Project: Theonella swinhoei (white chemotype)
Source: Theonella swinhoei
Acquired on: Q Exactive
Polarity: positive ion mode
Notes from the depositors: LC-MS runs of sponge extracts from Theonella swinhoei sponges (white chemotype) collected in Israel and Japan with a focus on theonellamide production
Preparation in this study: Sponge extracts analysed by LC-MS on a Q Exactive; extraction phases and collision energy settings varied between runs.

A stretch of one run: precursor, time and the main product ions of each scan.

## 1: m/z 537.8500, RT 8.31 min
113.060 | 8
133.086 | 18
149.096 | 6
151.112 | 4
167.056 | 5
177.091 | 12
179.107 | 8
195.102 | 36
197.117 | 33
239.128 | 100
240.131 | 15
241.143 | 46
299.061 | 16
300.062 | 6

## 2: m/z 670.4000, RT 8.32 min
149.096 | 7
151.112 | 12
167.056 | 5
177.091 | 11
177.112 | 5
179.107 | 20
195.102 | 22
197.117 | 54
225.043 | 4
239.128 | 93
240.131 | 14
241.143 | 100
283.153 | 6
285.009 | 4
285.169 | 4
359.028 | 13
360.029 | 11
361.026 | 10
369.189 | 6

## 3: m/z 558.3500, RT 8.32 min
133.086 | 43
153.091 | 4
157.086 | 28
167.070 | 4
173.060 | 100
177.112 | 9
217.086 | 26

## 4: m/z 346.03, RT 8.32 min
89.060 | 11
98.985 | 100
133.086 | 7
174.992 | 30
176.989 | 12

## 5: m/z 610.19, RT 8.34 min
133.086 | 28
149.096 | 6
151.112 | 17
167.056 | 10
177.091 | 10
179.107 | 27
195.102 | 14
197.117 | 49
225.112 | 7
239.095 | 25
239.128 | 67
240.131 | 11
241.143 | 100
242.147 | 11
285.010 | 41
286.010 | 9
299.062 | 27
300.062 | 7
355.070 | 46
356.070 | 15
357.068 | 7
418.995 | 10

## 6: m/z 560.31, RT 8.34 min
133.086 | 40
157.086 | 14
173.060 | 100
174.063 | 13
175.075 | 80
177.112 | 10
189.091 | 4
201.091 | 18
217.086 | 26
219.102 | 30
367.213 | 6
545.295 | 6

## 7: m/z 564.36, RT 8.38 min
121.101 | 6
133.086 | 40
149.096 | 10
175.075 | 40
176.079 | 6
177.091 | 15
177.112 | 9
193.122 | 4
195.102 | 28
201.091 | 10
219.102 | 15
239.128 | 100
240.131 | 13
425.827 | 4
547.311 | 6

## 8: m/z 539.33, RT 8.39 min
113.060 | 13
133.086 | 16
149.096 | 7
151.112 | 8
177.091 | 11
179.107 | 15
195.102 | 33
196.105 | 5
197.117 | 57
198.121 | 5
239.128 | 100
240.131 | 16
241.143 | 81
242.147 | 11

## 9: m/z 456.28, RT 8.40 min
105.034 | 8
106.052 | 58
113.060 | 100
114.063 | 8
133.086 | 28
139.075 | 4
167.070 | 23
173.060 | 15
175.075 | 14
185.081 | 8
219.102 | 4

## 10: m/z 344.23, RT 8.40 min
89.060 | 12
98.985 | 100
133.086 | 8
174.992 | 38
176.989 | 8
251.000 | 5

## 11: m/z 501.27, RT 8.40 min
105.034 | 12
113.060 | 100
114.063 | 8
133.086 | 29
173.060 | 16
175.075 | 22
177.113 | 5
219.102 | 7
499.251 | 4
501.267 | 91

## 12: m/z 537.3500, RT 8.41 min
133.086 | 10
149.096 | 6
177.091 | 10
195.102 | 34
239.128 | 100
240.131 | 12
299.062 | 8

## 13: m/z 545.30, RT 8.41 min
113.060 | 80
114.063 | 5
133.086 | 25
173.060 | 17
175.076 | 19
177.113 | 4
219.101 | 8
543.278 | 73
545.293 | 100

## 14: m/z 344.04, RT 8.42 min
89.060 | 14
98.985 | 100
133.086 | 11
174.992 | 39
176.989 | 8
251.000 | 5

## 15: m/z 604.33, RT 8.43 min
133.086 | 33
157.086 | 5
173.060 | 100
174.063 | 12
175.075 | 76
177.112 | 9
189.091 | 5
201.091 | 16
217.086 | 27
219.102 | 31
239.128 | 6
277.180 | 4
367.211 | 12
589.322 | 7

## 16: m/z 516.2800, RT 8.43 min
113.060 | 20
133.086 | 31
167.070 | 9
173.060 | 100
174.063 | 13
175.075 | 86
177.112 | 7
201.091 | 27
217.086 | 22
219.102 | 26
501.270 | 5

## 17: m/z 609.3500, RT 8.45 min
133.086 | 35
149.096 | 10
151.112 | 18
167.056 | 8
175.075 | 8
177.091 | 13
177.112 | 7
179.107 | 28
193.123 | 5
195.102 | 20
197.117 | 51
239.095 | 21
239.128 | 94
240.131 | 14
241.143 | 100
285.009 | 38
286.010 | 5
299.061 | 25
344.976 | 6
355.069 | 43
356.070 | 12
418.995 | 9

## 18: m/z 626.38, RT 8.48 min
133.086 | 18
149.096 | 8
151.112 | 12
177.091 | 12
177.112 | 5
179.107 | 19
195.102 | 26
197.117 | 58
239.128 | 96
240.131 | 16
241.143 | 100
283.153 | 4

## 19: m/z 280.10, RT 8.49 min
113.060 | 6
118.943 | 14
136.953 | 13
149.023 | 100
150.027 | 10
160.989 | 39
179.000 | 85
180.002 | 6
183.078 | 8

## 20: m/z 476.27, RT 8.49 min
102.068 | 5
105.034 | 17
105.044 | 8
106.052 | 63
113.060 | 28
133.086 | 100
134.090 | 7
139.075 | 5
167.070 | 35
175.075 | 59
176.079 | 9
177.112 | 20
185.081 | 10
195.102 | 10
201.091 | 48
202.094 | 10
219.102 | 15
225.043 | 5
229.106 | 5
239.127 | 28
273.132 | 5
280.140 | 6

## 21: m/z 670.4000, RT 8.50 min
149.096 | 9
151.112 | 12
169.122 | 4
177.091 | 11
177.112 | 5
179.107 | 23
195.102 | 25
197.117 | 57
239.128 | 96
240.131 | 15
241.143 | 100
283.154 | 5
285.169 | 4
325.165 | 6
359.028 | 8
360.029 | 8
361.026 | 8
369.190 | 9

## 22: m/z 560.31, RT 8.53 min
133.086 | 81
141.091 | 16
154.099 | 8
157.086 | 7
163.148 | 6
173.060 | 100
174.063 | 14
175.075 | 83
177.112 | 17
191.143 | 9
201.091 | 23
209.154 | 14
217.086 | 23
219.102 | 29
237.148 | 6
255.159 | 6
281.174 | 9
367.213 | 8
437.234 | 6
481.261 | 7
525.286 | 6
545.294 | 5

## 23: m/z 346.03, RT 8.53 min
89.060 | 8
98.985 | 100
133.086 | 5
174.992 | 31
176.989 | 12

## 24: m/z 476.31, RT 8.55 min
102.068 | 4
105.034 | 18
106.052 | 96
113.060 | 35
133.086 | 100
134.089 | 9
139.076 | 7
167.070 | 32
175.075 | 58
176.079 | 10
177.112 | 20
185.081 | 11
195.101 | 7
201.091 | 22
202.094 | 5
219.101 | 15
225.043 | 4
229.107 | 8
239.095 | 5
239.128 | 18
273.133 | 6
299.061 | 5

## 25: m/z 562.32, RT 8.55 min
133.086 | 64
141.091 | 5
167.070 | 4
173.060 | 66
174.063 | 11
175.075 | 100
176.079 | 12
177.112 | 17
201.091 | 26
209.154 | 7
217.086 | 13
219.101 | 34
220.105 | 6
239.127 | 5
325.164 | 8
367.210 | 4
369.190 | 5
437.235 | 4
481.263 | 7
525.285 | 4
547.311 | 9
560.256 | 6

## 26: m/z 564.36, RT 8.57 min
121.101 | 5
133.086 | 26
149.096 | 10
175.076 | 25
176.079 | 4
177.091 | 17
177.112 | 6
193.122 | 5
195.102 | 26
201.091 | 7
219.102 | 9
239.128 | 100
240.131 | 13

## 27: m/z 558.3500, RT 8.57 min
129.091 | 5
131.071 | 5
133.086 | 76
134.090 | 4
141.091 | 14
153.091 | 6
154.099 | 6
157.086 | 21
173.060 | 100
177.112 | 16
185.117 | 6
191.143 | 6
209.154 | 10
217.086 | 26
255.159 | 4
281.174 | 7

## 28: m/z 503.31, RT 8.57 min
105.034 | 12
105.045 | 12
113.060 | 32
114.063 | 5
133.086 | 37
167.070 | 4
175.076 | 18
177.113 | 6
219.101 | 6
501.267 | 100

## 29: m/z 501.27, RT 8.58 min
105.034 | 14
113.060 | 91
114.063 | 8
133.086 | 31
167.071 | 4
173.060 | 18
175.075 | 23
177.113 | 5
219.101 | 7
501.267 | 100

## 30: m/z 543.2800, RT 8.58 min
113.060 | 67
114.063 | 8
123.117 | 3
133.086 | 25
151.112 | 10
152.115 | 8
169.122 | 4
173.060 | 21
175.075 | 15
177.112 | 5
179.107 | 19
180.110 | 14
197.117 | 57
198.121 | 46
199.123 | 6
217.086 | 4
219.102 | 6
241.143 | 76
242.147 | 81
243.149 | 11
543.278 | 100

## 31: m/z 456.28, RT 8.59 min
105.034 | 7
106.052 | 59
113.060 | 100
114.063 | 7
133.086 | 25
139.075 | 5
167.070 | 48
168.073 | 7
173.060 | 15
175.075 | 14
185.081 | 7
219.102 | 4

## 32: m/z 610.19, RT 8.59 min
133.086 | 20
149.096 | 9
151.112 | 16
167.056 | 4
169.122 | 5
177.091 | 12
177.112 | 4
179.107 | 30
195.102 | 17
197.117 | 53
198.121 | 4
239.096 | 12
239.127 | 76
240.131 | 12
241.143 | 100
242.147 | 11
285.009 | 22
286.009 | 5
299.062 | 12
355.070 | 25
356.070 | 8
418.995 | 6

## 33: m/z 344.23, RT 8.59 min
89.060 | 13
98.985 | 100
133.086 | 10
174.992 | 37
176.989 | 8
251.000 | 5

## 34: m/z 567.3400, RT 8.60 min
121.102 | 4
123.117 | 6
133.086 | 18
149.096 | 6
151.112 | 17
169.122 | 5
177.091 | 11
179.107 | 28
180.110 | 4
195.101 | 14
197.117 | 57
198.121 | 7
239.128 | 74
240.131 | 15
241.143 | 100
242.147 | 15

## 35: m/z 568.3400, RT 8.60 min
123.117 | 6
133.086 | 15
151.112 | 20
169.122 | 7
179.107 | 32
180.110 | 4
195.102 | 4
197.117 | 59
198.121 | 8
239.127 | 14
240.131 | 12
241.143 | 100
242.147 | 16

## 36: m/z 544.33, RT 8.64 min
113.060 | 100
114.063 | 9
133.086 | 32
173.060 | 27
174.063 | 5
175.076 | 27
177.112 | 7
179.107 | 6
197.117 | 18
198.121 | 11
199.123 | 6
217.086 | 6
219.102 | 14
241.144 | 18
242.146 | 15
243.149 | 14

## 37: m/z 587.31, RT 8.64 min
123.117 | 4
133.086 | 32
134.090 | 3
151.112 | 11
152.115 | 4
157.086 | 6
169.122 | 3
173.060 | 32
174.063 | 5
175.075 | 20
177.113 | 8
179.107 | 18
180.110 | 10
197.117 | 43
198.121 | 26
217.086 | 6
219.102 | 11
239.127 | 4
241.143 | 59
242.147 | 49
243.149 | 9
587.304 | 100

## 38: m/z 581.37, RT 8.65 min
133.086 | 11
149.096 | 6
177.091 | 11
195.102 | 30
239.128 | 100
240.131 | 13
283.154 | 4

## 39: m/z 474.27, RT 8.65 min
105.034 | 17
106.052 | 100
113.060 | 24
133.086 | 69
139.075 | 7
167.070 | 66
173.060 | 45
174.063 | 8
175.075 | 64
176.079 | 7
177.112 | 14
185.081 | 13
201.091 | 10
217.086 | 7
219.102 | 16
229.107 | 6
273.132 | 6

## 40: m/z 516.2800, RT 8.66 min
113.060 | 19
133.086 | 41
157.065 | 4
167.070 | 14
173.060 | 100
174.063 | 11
175.075 | 85
177.112 | 10
185.081 | 4
201.091 | 66
217.086 | 21
219.102 | 25
367.212 | 4
435.198 | 6
501.267 | 4

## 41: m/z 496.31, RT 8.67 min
105.044 | 4
106.052 | 35
113.060 | 42
123.117 | 4
133.086 | 31
151.112 | 14
167.070 | 26
169.122 | 6
177.112 | 6
179.107 | 23
180.110 | 5
185.081 | 5
197.117 | 99
198.121 | 14
239.127 | 12
241.143 | 100
242.147 | 16

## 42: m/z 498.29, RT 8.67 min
105.034 | 5
106.052 | 30
113.060 | 100
133.086 | 27
151.112 | 7
167.070 | 14
169.122 | 4
173.060 | 26
177.113 | 6
179.107 | 15
185.081 | 5
197.117 | 57
198.120 | 8
217.086 | 4
241.143 | 55
242.147 | 11

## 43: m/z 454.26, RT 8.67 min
106.052 | 18
113.060 | 100
133.086 | 22
167.070 | 13
173.060 | 21
197.117 | 7
241.144 | 6

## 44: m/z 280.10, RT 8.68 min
113.060 | 8
118.943 | 15
136.953 | 15
149.023 | 100
150.027 | 11
160.990 | 43
179.000 | 91
180.003 | 6

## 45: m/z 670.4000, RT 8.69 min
149.096 | 9
151.112 | 11
177.091 | 11
177.112 | 4
179.107 | 20
195.102 | 23
197.117 | 51
239.128 | 100
240.131 | 15
241.143 | 96
283.153 | 4
359.028 | 5
360.029 | 4

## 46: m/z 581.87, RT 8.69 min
133.086 | 13
149.096 | 7
177.091 | 10
179.107 | 6
195.102 | 29
197.117 | 18
239.128 | 100
240.131 | 14
241.143 | 32
283.153 | 5

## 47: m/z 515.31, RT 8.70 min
113.060 | 18
133.086 | 34
167.070 | 20
173.060 | 100
174.063 | 10
177.112 | 8
185.081 | 9
217.086 | 21
229.107 | 6
273.133 | 6

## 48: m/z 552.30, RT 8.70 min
133.086 | 100
139.039 | 13
151.112 | 11
167.070 | 28
175.076 | 6
177.091 | 8
177.112 | 27
179.107 | 24
183.065 | 50
185.081 | 7
191.070 | 9
195.102 | 21
197.117 | 71
209.154 | 11
225.112 | 12
227.091 | 29
239.128 | 56
240.131 | 8
241.143 | 97
271.117 | 33
281.175 | 9
315.143 | 10

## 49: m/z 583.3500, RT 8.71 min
133.086 | 15
149.096 | 7
151.112 | 7
177.091 | 11
179.107 | 12
195.102 | 31
196.105 | 5
197.117 | 38
239.128 | 100
240.131 | 18
241.143 | 59
242.147 | 7
283.154 | 5

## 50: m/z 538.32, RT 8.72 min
113.060 | 12
133.086 | 7
151.112 | 10
169.122 | 4
179.107 | 21
197.117 | 80
239.128 | 11
241.143 | 100
299.061 | 5

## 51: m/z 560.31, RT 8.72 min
133.086 | 34
167.071 | 5
173.060 | 100
174.063 | 12
175.075 | 80
177.112 | 9
201.091 | 23
217.086 | 25
219.102 | 28
367.212 | 7
545.298 | 6

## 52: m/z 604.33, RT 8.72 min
133.086 | 39
157.086 | 6
173.060 | 100
174.063 | 13
175.075 | 77
177.112 | 11
189.091 | 4
201.091 | 16
217.086 | 27
218.089 | 4
219.102 | 30
239.128 | 7
277.179 | 4
367.211 | 12
589.321 | 7

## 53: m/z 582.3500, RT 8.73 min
133.086 | 11
149.096 | 7
151.112 | 4
177.091 | 11
179.107 | 6
195.102 | 30
196.105 | 4
197.117 | 23
239.128 | 100
240.131 | 16
241.143 | 39

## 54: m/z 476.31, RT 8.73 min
105.034 | 9
106.052 | 100
113.060 | 17
133.086 | 60
134.089 | 5
139.075 | 7
167.070 | 82
168.074 | 9
175.075 | 31
176.079 | 5
177.113 | 10
185.081 | 13
195.102 | 4
201.091 | 4
219.102 | 8
229.106 | 6
239.127 | 8
273.134 | 5

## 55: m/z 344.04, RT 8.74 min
89.060 | 12
98.985 | 100
133.086 | 9
174.992 | 39
176.989 | 8
251.000 | 6

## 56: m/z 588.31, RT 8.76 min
133.086 | 19
151.112 | 2
173.060 | 19
174.063 | 3
175.075 | 18
177.112 | 5
179.106 | 3
197.117 | 6
198.121 | 6
199.123 | 2
201.091 | 2
217.086 | 5
219.102 | 11
220.105 | 2
239.127 | 3
241.143 | 11
242.147 | 10
243.149 | 6
375.198 | 2
393.208 | 2
461.236 | 3
588.307 | 100

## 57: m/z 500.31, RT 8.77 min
105.034 | 16
106.052 | 59
113.060 | 100
114.063 | 7
133.086 | 34
139.075 | 4
167.070 | 26
173.060 | 30
175.075 | 29
177.113 | 5
185.081 | 9
201.091 | 9
217.086 | 5
219.102 | 9
273.133 | 4

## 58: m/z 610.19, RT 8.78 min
133.086 | 22
149.096 | 9
151.112 | 18
167.056 | 4
169.122 | 5
177.091 | 11
177.112 | 5
179.107 | 28
193.122 | 5
195.102 | 17
197.117 | 52
239.095 | 14
239.128 | 81
240.131 | 13
241.143 | 100
242.147 | 10
285.009 | 21
286.010 | 5
299.061 | 14
355.070 | 26
356.070 | 7
418.994 | 4

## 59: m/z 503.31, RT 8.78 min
105.034 | 37
106.052 | 9
113.060 | 85
114.063 | 14
131.070 | 5
133.086 | 100
134.089 | 8
167.070 | 20
173.060 | 5
175.076 | 56
176.079 | 10
177.113 | 17
179.107 | 4
181.086 | 4
201.091 | 17
219.102 | 20
220.105 | 4
225.112 | 5
293.138 | 8
418.995 | 9
487.255 | 5
501.268 | 22

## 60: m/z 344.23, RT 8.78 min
89.060 | 13
98.985 | 100
133.086 | 9
174.992 | 38
175.075 | 4
176.989 | 8
251.000 | 6

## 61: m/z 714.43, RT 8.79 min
149.096 | 9
151.112 | 12
169.122 | 4
177.091 | 12
177.112 | 7
179.107 | 21
193.122 | 4
195.102 | 20
197.117 | 46
239.128 | 100
240.131 | 14
241.143 | 93
253.143 | 4
283.153 | 4
285.170 | 4
325.166 | 10
369.190 | 18
370.195 | 5

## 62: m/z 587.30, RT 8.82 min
123.117 | 3
133.086 | 14
151.112 | 8
152.115 | 5
169.122 | 4
173.060 | 8
175.075 | 4
179.107 | 14
180.110 | 8
197.117 | 37
198.121 | 23
199.123 | 3
219.101 | 3
241.143 | 58
242.147 | 46
243.149 | 7
587.304 | 100

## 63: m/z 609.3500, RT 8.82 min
133.086 | 26
149.096 | 11
151.112 | 15
167.055 | 5
169.122 | 5
175.075 | 4
177.091 | 15
177.112 | 6
179.107 | 24
193.122 | 5
195.102 | 21
197.117 | 40
239.095 | 12
239.128 | 100
240.131 | 16
241.143 | 81
285.009 | 20
299.062 | 12
355.069 | 26
356.070 | 7
